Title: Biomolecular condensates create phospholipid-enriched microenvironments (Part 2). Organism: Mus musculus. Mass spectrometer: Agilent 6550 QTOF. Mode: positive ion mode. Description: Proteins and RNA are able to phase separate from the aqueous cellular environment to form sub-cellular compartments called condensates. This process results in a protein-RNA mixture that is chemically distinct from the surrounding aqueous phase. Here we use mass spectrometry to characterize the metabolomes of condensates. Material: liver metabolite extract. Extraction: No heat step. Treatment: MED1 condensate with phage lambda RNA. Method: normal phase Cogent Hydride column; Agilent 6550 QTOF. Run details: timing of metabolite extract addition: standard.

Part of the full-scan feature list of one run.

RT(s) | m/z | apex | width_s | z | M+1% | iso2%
559 | 458.4 | 1.8e4 | 6 | - | - | -
559 | 188.1 | 1.6e4 | 11 | - | - | -
559 | 432.3 | 1.6e4 | 6 | - | - | -
559 | 400.3 | 1.5e4 | 6 | - | - | -
559 | 318.2 | 1.3e4 | 5 | - | - | -
560 | 358.1 | 2.0e4 | 8 | - | - | -
564 | 190.1 | 3.3e4 | 23 | - | - | -
564 | 452.1 | 1.9e4 | 6 | - | - | -
564 | 703.0 | 1.7e4 | 5 | - | - | -
564 | 297.3 | 1.6e4 | 9 | - | - | -
564 | 818.2 | 1.6e4 | 4 | - | - | -
565 | 206.1 | 3.1e4 | 6 | - | - | -
566 | 283.3 | 1.4e4 | 12 | - | - | -
567 | 643.1 | 1.8e4 | 14 | - | - | -
568 | 255.2 | 2.4e4 | 16 | - | - | -
569 | 372.1 | 3.2e4 | 17 | - | - | -
569 | 227.2 | 2.3e4 | 43 | - | - | -
569 | 213.2 | 2.2e4 | 35 | - | - | -
569 | 283.3 | 1.6e4 | 4 | - | - | -
570 | 299.3 | 2.0e4 | 26 | - | - | -
570 | 271.2 | 1.8e4 | 20 | - | - | -
570 | 297.3 | 1.6e4 | 12 | - | - | -
571 | 241.2 | 2.9e4 | 24 | - | - | -
572 | 285.2 | 2.0e4 | 20 | - | - | -
572 | 274.1 | 1.8e4 | 24 | - | - | -
572 | 268.1 | 1.7e4 | 5 | - | - | -
572 | 210.1 | 1.6e4 | 11 | - | - | -
573 | 269.2 | 2.6e4 | 14 | - | - | -
573 | 255.2 | 2.5e4 | 8 | - | - | -
573 | 227.2 | 2.3e4 | 7 | - | - | -
573 | 654.3 | 1.9e4 | 12 | - | - | -
573 | 61.0 | 1.9e4 | 8 | - | - | -
574 | 176.1 | 2.9e4 | 54 | - | - | -
574 | 121.1 | 2.7e4 | 47 | - | - | -
574 | 251.0 | 2.7e4 | 43 | - | - | -
574 | 333.1 | 2.6e4 | 5 | - | - | -
574 | 313.3 | 2.0e4 | 26 | - | - | -
574 | 364.1 | 2.0e4 | 5 | - | - | -
574 | 147.1 | 1.9e4 | 9 | - | - | -
574 | 283.3 | 1.7e4 | 6 | - | - | -
574 | 415.2 | 1.6e4 | 12 | - | - | -
575 | 318.3 | 1.7e4 | 6 | - | - | -
575 | 306.1 | 1.7e4 | 5 | - | - | -
576 | 279.1 | 3.1e4 | 6 | - | - | -
577 | 134.1 | 2.9e4 | 5 | - | - | -
582 | 146.1 | 3.2e4 | 21 | - | - | -
593 | 89.1 | 2.6e4 | 9 | - | - | -
595 | 59.1 | 3.0e4 | 29 | - | - | -
595 | 131.1 | 2.8e4 | 4 | - | - | -
596 | 318.3 | 2.0e4 | 4 | - | - | -
597 | 641.1 | 2.5e4 | 4 | - | - | -
599 | 203.1 | 3.3e4 | 16 | - | - | -
599 | 176.1 | 2.5e4 | 5 | - | - | -
600 | 106.0 | 3.2e4 | 4 | - | - | -
606 | 340.1 | 2.9e4 | 5 | - | - | -
608 | 703.6 | 2.1e4 | 5 | - | - | -
608 | 345.1 | 3.3e4 | 6 | - | - | -
608 | 504.3 | 1.9e4 | 5 | - | - | -
609 | 519.5 | 2.0e4 | 5 | - | - | -
610 | 131.1 | 3.2e4 | 10 | - | - | -
611 | 224.1 | 2.2e4 | 9 | - | - | -
611 | 261.1 | 1.9e4 | 5 | - | - | -
612 | 306.1 | 2.9e4 | 8 | - | - | -
612 | 262.2 | 2.3e4 | 4 | - | - | -
614 | 351.2 | 2.9e4 | 10 | - | - | -
616 | 583.1 | 2.7e4 | 4 | - | - | -
618 | 173.1 | 3.1e4 | 12 | - | - | -
619 | 161.1 | 2.6e4 | 9 | - | - | -
629 | 522.4 | 3.2e4 | 4 | - | - | -
631 | 173.1 | 2.8e4 | 15 | - | - | -
635 | 129.1 | 2.8e4 | 6 | - | - | -
635 | 174.1 | 2.6e4 | 6 | - | - | -
636 | 249.1 | 3.4e4 | 11 | - | - | -
636 | 321.1 | 2.6e4 | 7 | - | - | -
637 | 60.0 | 2.5e4 | 8 | - | - | -
638 | 351.2 | 3.1e4 | 14 | - | - | -
639 | 426.4 | 3.5e4 | 4 | - | - | -
663 | 161.1 | 3.4e4 | 26 | - | - | -
668 | 130.2 | 2.9e4 | 4 | - | - | -
670 | 153.1 | 3.3e4 | 7 | - | - | -
671 | 173.0 | 3.0e4 | 4 | - | - | -
672 | 316.2 | 3.2e4 | 4 | - | - | -
676 | 222.1 | 3.5e4 | 22 | - | - | -
677 | 191.1 | 3.5e4 | 6 | - | - | -
677 | 426.0 | 2.6e4 | 4 | - | - | -
681 | 159.1 | 3.4e4 | 18 | - | - | -
682 | 145.1 | 3.5e4 | 9 | - | - | -
682 | 200.1 | 2.3e4 | 6 | - | - | -
683 | 269.2 | 2.3e4 | 4 | - | - | -
686 | 302.2 | 2.0e4 | 4 | - | - | -
687 | 321.1 | 2.2e4 | 7 | - | - | -
688 | 224.1 | 2.6e4 | 9 | - | - | -
689 | 238.2 | 1.8e4 | 4 | - | - | -
691 | 239.2 | 3.4e4 | 6 | - | - | -
691 | 172.0 | 1.7e4 | 5 | - | - | -
692 | 254.2 | 2.5e4 | 6 | - | - | -
693 | 60.1 | 3.4e4 | 9 | - | - | -
693 | 307.6 | 1.7e4 | 5 | - | - | -
693 | 224.2 | 1.7e4 | 7 | - | - | -
695 | 153.1 | 1.5e4 | 6 | - | - | -
696 | 210.2 | 2.1e4 | 9 | - | - | -
697 | 720.1 | 3.0e4 | 8 | - | - | -
698 | 508.2 | 3.3e4 | 6 | - | - | -
699 | 192.2 | 2.5e4 | 5 | - | - | -
705 | 257.9 | 1.9e4 | 4 | - | - | -
706 | 225.1 | 3.5e4 | 4 | - | - | -
706 | 739.2 | 2.5e4 | 8 | - | - | -
706 | 357.1 | 1.9e4 | 11 | - | - | -
708 | 681.2 | 2.3e4 | 11 | - | - | -
708 | 433.2 | 1.8e4 | 5 | - | - | -
708 | 350.2 | 1.8e4 | 8 | - | - | -
709 | 155.2 | 2.8e4 | 4 | - | - | -
712 | 259.1 | 1.2e4 | 5 | - | - | -
714 | 317.1 | 1.9e4 | 85 | - | - | -
714 | 905.1 | 1.4e4 | 5 | - | - | -
716 | 168.1 | 2.9e4 | 7 | - | - | -
716 | 247.1 | 1.3e4 | 19 | - | - | -
717 | 473.3 | 2.3e4 | 71 | - | - | -
718 | 609.1 | 1.3e4 | 12 | - | - | -
719 | 921.2 | 2.9e4 | 36 | - | - | -
719 | 60.0 | 1.7e4 | 61 | - | - | -
719 | 297.1 | 1.5e4 | 4 | - | - | -
721 | 915.2 | 2.6e4 | 42 | - | - | -
722 | 132.1 | 1.4e4 | 4 | - | - | -
723 | 636.4 | 1.2e4 | 4 | - | - | -
723 | 371.3 | 1.2e4 | 9 | - | - | -
733 | 165.1 | 1.6e4 | 7 | - | - | -
738 | 304.2 | 3.1e4 | 11 | - | - | -
740 | 901.2 | 2.6e4 | 38 | - | - | -
749 | 247.1 | 3.2e4 | 11 | - | - | -
752 | 148.1 | 1.6e4 | 5 | - | - | -
753 | 695.4 | 2.4e4 | 103 | - | - | -
753 | 785.2 | 1.7e4 | 7 | - | - | -
754 | 159.1 | 3.2e4 | 18 | - | - | -
754 | 235.1 | 2.0e4 | 4 | - | - | -
758 | 124.1 | 1.5e4 | 8 | - | - | -
768 | 222.1 | 1.7e4 | 33 | - | - | -
773 | 915.2 | 1.8e4 | 34 | - | - | -
785 | 901.2 | 2.9e4 | 95 | - | - | -
802 | 332.2 | 2.6e4 | 6 | - | - | -
803 | 329.1 | 2.5e4 | 77 | - | - | -
818 | 276.1 | 2.5e4 | 4 | - | - | -
820 | 304.2 | 3.3e4 | 7 | - | - | -
824 | 288.1 | 3.6e4 | 7 | - | - | -
825 | 321.1 | 2.7e4 | 314 | - | - | -
841 | 159.1 | 2.0e4 | 8 | - | - | -
853 | 159.1 | 2.3e4 | 10 | - | - | -
855 | 233.1 | 3.1e4 | 189 | - | - | -
858 | 372.1 | 2.4e4 | 27 | - | - | -
892 | 372.1 | 2.3e4 | 18 | - | - | -
913 | 173.1 | 2.1e4 | 14 | - | - | -
920 | 104.1 | 2.6e4 | 5 | - | - | -
927 | 233.1 | 2.3e4 | 21 | - | - | -
987 | 119.1 | 3.0e4 | 13 | - | - | -
1021 | 385.1 | 2.3e4 | 10 | - | - | -
1038 | 161.1 | 2.3e4 | 10 | - | - | -
1120 | 249.1 | 1.4e4 | 22 | - | - | -
1129 | 629.2 | 2.0e4 | 79 | - | - | -
1132 | 368.1 | 1.3e4 | 13 | - | - | -
1132 | 173.1 | 1.0e4 | 5 | - | - | -
1144 | 338.1 | 1.1e4 | 26 | - | - | -
1148 | 695.4 | 1.1e4 | 38 | - | - | -
1149 | 651.1 | 2.0e4 | 55 | - | - | -
1150 | 368.1 | 1.5e4 | 79 | - | - | -
1152 | 359.0 | 3.4e4 | 49 | - | - | -
1152 | 673.1 | 1.2e4 | 27 | - | - | -
1156 | 343.1 | 1.3e4 | 40 | - | - | -
1160 | 64.0 | 3.3e4 | 72 | - | - | -
1165 | 350.2 | 1.1e4 | 12 | - | - | -
1170 | 393.1 | 1.1e4 | 50 | - | - | -
1180 | 206.1 | 1.7e4 | 12 | - | - | -
1203 | 143.1 | 9.6e3 | 9 | - | - | -
1251 | 922.0 | 1.4e4 | 130 | - | - | -
1253 | 371.1 | 1.8e4 | 143 | - | - | -
1254 | 296.1 | 2.5e4 | 145 | - | - | -
1326 | 310.1 | 1.0e4 | 13 | - | - | -
1336 | 321.1 | 3.3e4 | 199 | - | - | -
1345 | 296.1 | 1.4e4 | 30 | - | - | -
1346 | 129.1 | 1.4e4 | 116 | - | - | -
1352 | 60.1 | 8.6e3 | 43 | - | - | -
1352 | 161.1 | 7.7e3 | 16 | - | - | -
1356 | 249.1 | 1.7e4 | 196 | - | - | -
1358 | 143.1 | 7.3e3 | 17 | - | - | -
1359 | 306.1 | 1.0e4 | 49 | - | - | -
1359 | 319.9 | 8.1e3 | 37 | - | - | -
1366 | 317.9 | 1.1e4 | 78 | - | - | -
1369 | 143.1 | 7.2e3 | 10 | - | - | -
1370 | 279.0 | 9.0e3 | 26 | - | - | -
1371 | 383.3 | 1.1e4 | 92 | - | - | -
1372 | 392.0 | 1.1e4 | 80 | - | - | -
1373 | 440.9 | 5.9e3 | 14 | - | - | -
1373 | 198.2 | 5.7e3 | 9 | - | - | -
1373 | 261.0 | 5.2e3 | 6 | - | - | -
1374 | 515.9 | 8.9e3 | 44 | - | - | -
1375 | 279.0 | 9.4e3 | 16 | - | - | -
1378 | 360.0 | 5.6e3 | 10 | - | - | -
1378 | 384.0 | 5.3e3 | 16 | - | - | -
1379 | 333.0 | 1.2e4 | 82 | - | - | -
1379 | 275.0 | 9.4e3 | 39 | - | - | -
1379 | 255.0 | 6.6e3 | 21 | - | - | -
1379 | 331.1 | 5.8e3 | 5 | - | - | -
1380 | 518.9 | 1.3e4 | 137 | - | - | -
1380 | 371.0 | 5.8e3 | 13 | - | - | -
1381 | 306.1 | 1.1e4 | 12 | - | - | -
1383 | 321.1 | 2.8e4 | 19 | - | - | -
1384 | 143.1 | 7.0e3 | 13 | - | - | -
1385 | 462.0 | 7.3e3 | 25 | - | - | -
1387 | 241.0 | 1.2e4 | 119 | - | - | -
1388 | 249.1 | 2.5e4 | 24 | - | - | -
1388 | 173.1 | 7.7e3 | 35 | - | - | -
1389 | 617.9 | 1.5e4 | 177 | - | - | -
1389 | 418.0 | 1.4e4 | 142 | - | - | -
1389 | 417.0 | 6.9e3 | 27 | - | - | -
1392 | 177.1 | 3.4e4 | 120 | - | - | -
1393 | 146.1 | 7.3e3 | 8 | - | - | -
1398 | 184.1 | 1.5e4 | 171 | - | - | -
1399 | 528.0 | 1.0e4 | 79 | - | - | -
1400 | 367.2 | 1.5e4 | 89 | - | - | -
1400 | 339.0 | 8.0e3 | 35 | - | - | -
1400 | 450.0 | 7.6e3 | 37 | - | - | -
1401 | 327.0 | 1.9e4 | 151 | - | - | -
1401 | 514.9 | 1.4e4 | 153 | - | - | -
1401 | 225.1 | 9.8e3 | 55 | - | - | -
1401 | 616.9 | 1.1e4 | 79 | - | - | -
1402 | 249.1 | 2.8e4 | 7 | - | - | -
1404 | 330.1 | 3.3e4 | 48 | - | - | -
1406 | 512.9 | 1.8e4 | 198 | - | - | -
1408 | 217.1 | 1.0e4 | 54 | - | - | -
1410 | 513.9 | 3.4e4 | 242 | - | - | -
1412 | 289.0 | 1.3e4 | 121 | - | - | -
1412 | 317.1 | 9.7e3 | 11 | - | - | -
1416 | 296.0 | 1.6e4 | 135 | - | - | -
1417 | 249.1 | 2.7e4 | 23 | - | - | -
1418 | 330.1 | 3.5e4 | 8 | - | - | -
1418 | 222.1 | 1.9e4 | 458 | - | - | -
1419 | 367.2 | 1.6e4 | 84 | - | - | -
1423 | 330.1 | 3.6e4 | 7 | - | - | -
1426 | 303.0 | 1.2e4 | 91 | - | - | -
1430 | 435.0 | 1.1e4 | 121 | - | - | -
1430 | 383.3 | 9.6e3 | 14 | - | - | -
1433 | 249.1 | 2.5e4 | 114 | - | - | -
1435 | 250.0 | 2.9e4 | 136 | - | - | -
1436 | 279.0 | 1.3e4 | 115 | - | - | -
1438 | 262.0 | 1.4e4 | 139 | - | - | -
1439 | 342.0 | 1.8e4 | 129 | - | - | -
1439 | 306.1 | 1.5e4 | 119 | - | - | -
1439 | 119.1 | 1.4e4 | 168 | - | - | -
1440 | 215.0 | 1.5e4 | 115 | - | - | -
1440 | 229.0 | 1.0e4 | 86 | - | - | -
1441 | 436.0 | 2.3e4 | 242 | - | - | -
1442 | 357.0 | 2.2e4 | 206 | - | - | -
1445 | 359.0 | 1.1e4 | 87 | - | - | -
1446 | 217.1 | 9.9e3 | 28 | - | - | -
1451 | 280.0 | 2.5e4 | 196 | - | - | -
1452 | 340.0 | 1.6e4 | 168 | - | - | -
1454 | 372.0 | 1.5e4 | 134 | - | - | -
1460 | 359.0 | 1.1e4 | 6 | - | - | -
1462 | 317.1 | 1.4e4 | 16 | - | - | -
1466 | 317.1 | 1.5e4 | 8 | - | - | -
1466 | 383.3 | 9.9e3 | 23 | - | - | -
1469 | 359.0 | 1.0e4 | 7 | - | - | -
1476 | 310.1 | 2.0e4 | 173 | - | - | -
1477 | 296.1 | 2.0e4 | 37 | - | - | -
1479 | 111.1 | 2.2e4 | 174 | - | - | -
1495 | 296.1 | 2.2e4 | 92 | - | - | -
1514 | 247.1 | 2.5e4 | 135 | - | - | -
1533 | 367.2 | 1.4e4 | 62 | - | - | -
1537 | 241.0 | 1.1e4 | 16 | - | - | -
1548 | 177.1 | 1.0e4 | 7 | - | - | -
1560 | 262.0 | 8.4e3 | 7 | - | - | -
1563 | 331.1 | 1.2e4 | 26 | - | - | -
1568 | 173.1 | 8.4e3 | 21 | - | - | -
1570 | 163.1 | 1.0e4 | 29 | - | - | -
1578 | 133.1 | 8.9e3 | 21 | - | - | -
1580 | 342.2 | 6.3e3 | 14 | - | - | -
1580 | 269.2 | 5.2e3 | 10 | - | - | -
1581 | 638.1 | 5.5e3 | 7 | - | - | -
1582 | 119.1 | 1.2e4 | 49 | - | - | -
1582 | 420.3 | 6.2e3 | 14 | - | - | -
1583 | 629.2 | 1.4e4 | 9 | 1 | 27 | -
1584 | 117.1 | 2.6e4 | 5 | - | - | -
1584 | 176.1 | 2.5e4 | 265 | - | - | -
1584 | 337.1 | 1.5e4 | 13 | - | - | -
1584 | 345.1 | 1.3e4 | 5 | - | - | -
1585 | 462.1 | 1.9e4 | 6 | 1 | 22 | -
1585 | 153.1 | 6.7e3 | 4 | - | - | -
1585 | 187.1 | 6.2e3 | 4 | - | - | -
1585 | 227.2 | 4.3e3 | 5 | - | - | -
1585 | 301.2 | 3.2e3 | 5 | - | - | -
1586 | 184.1 | 1.9e4 | 6 | - | - | -
1586 | 198.2 | 1.8e4 | 5 | - | - | -
1586 | 149.1 | 1.3e4 | 11 | - | - | -
1586 | 147.1 | 9.5e3 | 5 | - | - | -
1586 | 667.1 | 7.0e3 | 4 | - | - | -
1586 | 344.0 | 3.3e3 | 5 | - | - | -
1587 | 645.1 | 1.3e4 | 6 | - | - | -
1587 | 226.2 | 6.6e3 | 6 | - | - | -
1587 | 375.0 | 4.8e3 | 5 | - | - | -
1587 | 329.2 | 2.7e3 | 5 | - | - | -
1588 | 353.0 | 3.0e4 | 8 | 1 | 12 | 13
1588 | 173.0 | 9.2e3 | 10 | - | - | -
1589 | 391.0 | 1.2e4 | 7 | - | - | -
1589 | 235.1 | 7.7e3 | 3 | - | - | -
1589 | 411.0 | 3.9e3 | 9 | - | - | -
1590 | 236.0 | 2.1e4 | 7 | - | - | -
1590 | 226.2 | 1.1e4 | 5 | - | - | -
1590 | 212.2 | 9.9e3 | 6 | - | - | -
1590 | 97.0 | 6.2e3 | 6 | - | - | -
1590 | 223.1 | 5.4e3 | 7 | - | - | -
1591 | 143.1 | 2.2e4 | 11 | 1 | 15 | -
1591 | 129.1 | 1.8e4 | 15 | - | - | -
1591 | 130.1 | 1.1e4 | 14 | - | - | -
1591 | 428.9 | 7.3e3 | 12 | - | - | -
1591 | 124.1 | 7.2e3 | 9 | - | - | -
1591 | 157.1 | 6.5e3 | 8 | - | - | -
1591 | 466.9 | 5.0e3 | 8 | - | - | -
1591 | 189.1 | 2.7e3 | 11 | - | - | -
1592 | 284.1 | 3.2e4 | 3 | 1 | 13 | -
1592 | 223.0 | 2.7e4 | 3 | 1 | 17 | 13
1592 | 209.1 | 2.4e4 | 4 | - | - | -
1592 | 316.9 | 2.4e4 | 4 | - | - | -
1592 | 678.8 | 2.4e4 | 5 | - | - | -
1592 | 218.9 | 2.4e4 | 5 | 1 | 14 | 26
1592 | 432.9 | 2.3e4 | 3 | - | - | -
1592 | 242.3 | 2.0e4 | 6 | - | - | -
1592 | 776.8 | 1.7e4 | 5 | - | - | -
1592 | 137.9 | 1.6e4 | 5 | - | - | -
1592 | 130.1 | 1.5e4 | 11 | - | - | -
1592 | 278.2 | 1.5e4 | 5 | - | - | -
1592 | 255.2 | 1.3e4 | 10 | 1 | 18 | -
1592 | 206.1 | 1.3e4 | 6 | - | - | -
1592 | 227.1 | 1.3e4 | 4 | - | - | -
1592 | 582.9 | 1.3e4 | 5 | - | - | -
1592 | 194.1 | 1.3e4 | 6 | - | - | -
1592 | 222.1 | 1.3e4 | 7 | - | - | -
1592 | 119.1 | 1.1e4 | 6 | - | - | -
1592 | 414.9 | 1.1e4 | 4 | - | - | -
1592 | 484.9 | 1.1e4 | 5 | - | - | -
1592 | 266.1 | 1.0e4 | 7 | - | - | -
1592 | 185.1 | 9.6e3 | 6 | - | - | -
1592 | 421.0 | 9.5e3 | 5 | - | - | -
1592 | 122.1 | 8.7e3 | 12 | - | - | -
1592 | 116.1 | 8.4e3 | 20 | - | - | -
1592 | 207.1 | 8.0e3 | 8 | - | - | -
1592 | 214.2 | 6.7e3 | 5 | - | - | -
1592 | 262.1 | 6.4e3 | 3 | - | - | -
1592 | 189.2 | 6.0e3 | 4 | - | - | -
1592 | 84.1 | 5.3e3 | 11 | - | - | -
1592 | 564.9 | 5.1e3 | 5 | - | - | -
1592 | 101.1 | 4.5e3 | 7 | - | - | -
1592 | 923.0 | 4.3e3 | 10 | - | - | -
1592 | 250.1 | 4.3e3 | 4 | - | - | -
1592 | 207.1 | 3.8e3 | 5 | - | - | -
1592 | 175.1 | 2.3e3 | 13 | - | - | -
1593 | 580.9 | 2.9e4 | 5 | - | - | -
1593 | 88.1 | 2.2e4 | 9 | - | - | -
1593 | 125.1 | 1.9e4 | 5 | - | - | -
1593 | 193.1 | 1.9e4 | 4 | 1 | 21 | 24
1593 | 41.0 | 1.8e4 | 5 | - | - | -
1593 | 192.1 | 1.6e4 | 4 | - | - | -
1593 | 116.1 | 1.5e4 | 3 | - | - | -
1593 | 383.0 | 1.4e4 | 9 | - | - | -
1593 | 128.1 | 1.4e4 | 8 | - | - | -
1593 | 680.8 | 1.3e4 | 4 | - | - | -
1593 | 130.2 | 1.2e4 | 6 | - | - | -
1593 | 97.1 | 1.1e4 | 6 | - | - | -
1593 | 233.1 | 1.1e4 | 4 | - | - | -
1593 | 162.1 | 1.1e4 | 8 | - | - | -
1593 | 99.1 | 1.1e4 | 6 | - | - | -
1593 | 234.2 | 9.6e3 | 4 | - | - | -
1593 | 120.9 | 9.1e3 | 6 | - | - | -
1593 | 152.1 | 8.9e3 | 4 | - | - | -
1593 | 199.1 | 8.9e3 | 3 | - | - | -
1593 | 94.1 | 8.3e3 | 3 | - | - | -
1593 | 222.2 | 8.2e3 | 6 | - | - | -
1593 | 188.2 | 8.0e3 | 4 | - | - | -
1593 | 227.1 | 7.9e3 | 8 | - | - | -
1593 | 108.1 | 7.1e3 | 3 | - | - | -
1593 | 102.1 | 7.0e3 | 14 | - | - | -
1593 | 155.1 | 6.7e3 | 14 | - | - | -
1593 | 155.1 | 5.8e3 | 9 | - | - | -
1593 | 164.1 | 5.6e3 | 5 | - | - | -
1593 | 421.9 | 5.5e3 | 15 | - | - | -
1593 | 208.9 | 5.4e3 | 9 | - | - | -
1593 | 252.2 | 5.4e3 | 6 | - | - | -
1593 | 169.1 | 5.2e3 | 8 | - | - | -
1593 | 211.2 | 5.2e3 | 5 | - | - | -
1593 | 181.1 | 5.1e3 | 6 | - | - | -
1593 | 196.1 | 5.0e3 | 7 | - | - | -
1593 | 205.1 | 4.9e3 | 7 | - | - | -
1593 | 182.1 | 4.8e3 | 8 | - | - | -
1593 | 218.1 | 4.7e3 | 9 | - | - | -
1593 | 141.0 | 4.4e3 | 7 | - | - | -
1593 | 458.9 | 3.9e3 | 6 | - | - | -
1593 | 152.1 | 3.6e3 | 5 | - | - | -
1593 | 152.1 | 3.5e3 | 6 | - | - | -
1593 | 85.0 | 3.4e3 | 10 | - | - | -
1593 | 164.1 | 3.3e3 | 4 | - | - | -
1593 | 219.2 | 3.3e3 | 7 | - | - | -
1593 | 167.2 | 3.1e3 | 8 | - | - | -
